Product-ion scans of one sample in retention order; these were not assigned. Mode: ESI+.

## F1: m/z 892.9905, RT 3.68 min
{285.0208, 1.000}
{287.0154, 0.423}
{306.9998, 0.759}
{309.0023, 0.224}
{328.9861, 0.327}
{624.9879, 0.852}
{625.9960, 0.299}
{626.9860, 0.535}
{628.9691, 0.315}
{647.9746, 0.238}

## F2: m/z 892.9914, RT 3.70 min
{285.0213, 0.503}
{307.0040, 1.000}
{328.9878, 0.540}
{607.9849, 0.221}
{608.9793, 0.234}
{624.9868, 0.876}
{626.0027, 0.301}
{626.9913, 0.632}
{628.9794, 0.253}
{646.9711, 0.260}

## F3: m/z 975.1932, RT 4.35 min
{333.0618, 0.103}
{355.0454, 1.000}
{356.0464, 0.171}
{357.0423, 0.069}

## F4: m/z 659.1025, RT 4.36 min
{126.0495, 0.135}
{333.0611, 0.267}
{345.2483, 0.116}
{349.0367, 1.000}
{350.0341, 0.151}
{355.0472, 0.116}
{385.0501, 0.261}
{386.0389, 0.161}
{604.5082, 0.116}
{659.0961, 0.147}

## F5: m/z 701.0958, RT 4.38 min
{311.0743, 0.106}
{333.0618, 0.447}
{334.0655, 0.261}
{354.9854, 0.098}
{355.0453, 1.000}
{356.0510, 0.112}
{357.0404, 0.143}
{385.0435, 0.119}
{659.0953, 0.181}
{681.0912, 0.098}

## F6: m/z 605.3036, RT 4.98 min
{92.0568, 0.100}
{203.0967, 0.131}
{233.1330, 0.158}
{278.1909, 1.000}
{278.2231, 0.095}
{279.1961, 0.246}
{290.0453, 0.086}
{308.1471, 0.119}
{382.8058, 0.122}
{543.0797, 0.093}

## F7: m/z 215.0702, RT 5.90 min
{131.0027, 0.138}
{136.1418, 0.117}
{183.1004, 0.110}
{184.1109, 1.000}
{185.0489, 0.128}
{185.1327, 0.113}
{185.9667, 0.119}
{190.0484, 0.128}
{196.1153, 0.126}
{212.1058, 0.465}

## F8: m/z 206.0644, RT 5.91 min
{107.0541, 0.371}
{149.0860, 0.341}
{156.0787, 0.281}
{160.0901, 0.270}
{163.1276, 0.263}
{164.9965, 0.305}
{184.1131, 1.000}
{184.1387, 0.270}
{188.1581, 0.204}
{198.0884, 0.156}

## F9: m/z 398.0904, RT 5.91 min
{258.0788, 0.874}
{268.0960, 0.589}
{276.0907, 0.970}
{294.1010, 0.622}
{298.0725, 0.619}
{316.0867, 0.917}
{334.0958, 1.000}
{336.1201, 0.693}
{337.1213, 0.362}
{398.0894, 0.521}

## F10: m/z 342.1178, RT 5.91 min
{87.0571, 0.166}
{212.1055, 0.214}
{268.0969, 1.000}
{269.1035, 0.193}
{276.0865, 0.278}
{280.0655, 0.151}
{314.0884, 0.245}
{316.0948, 0.141}
{326.1147, 0.147}
{340.1295, 0.218}

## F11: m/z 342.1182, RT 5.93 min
{268.0966, 1.000}
{269.0993, 0.156}
{276.0901, 0.147}
{314.0866, 0.085}
{316.0859, 0.080}
{319.0932, 0.089}
{328.0981, 0.159}
{333.1145, 0.105}
{334.0960, 0.182}
{342.1162, 0.142}

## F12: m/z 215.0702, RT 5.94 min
{46.0407, 0.096}
{182.0962, 0.153}
{183.1083, 0.096}
{184.1116, 0.623}
{185.1153, 0.102}
{196.1084, 0.129}
{200.1178, 0.112}
{212.1062, 1.000}
{213.1117, 0.127}
{215.0705, 0.122}

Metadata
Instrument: maXis
Preparation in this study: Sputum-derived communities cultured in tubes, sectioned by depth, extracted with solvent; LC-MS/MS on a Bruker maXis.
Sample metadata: run type: standard
Title: 3D WinCF Tubes
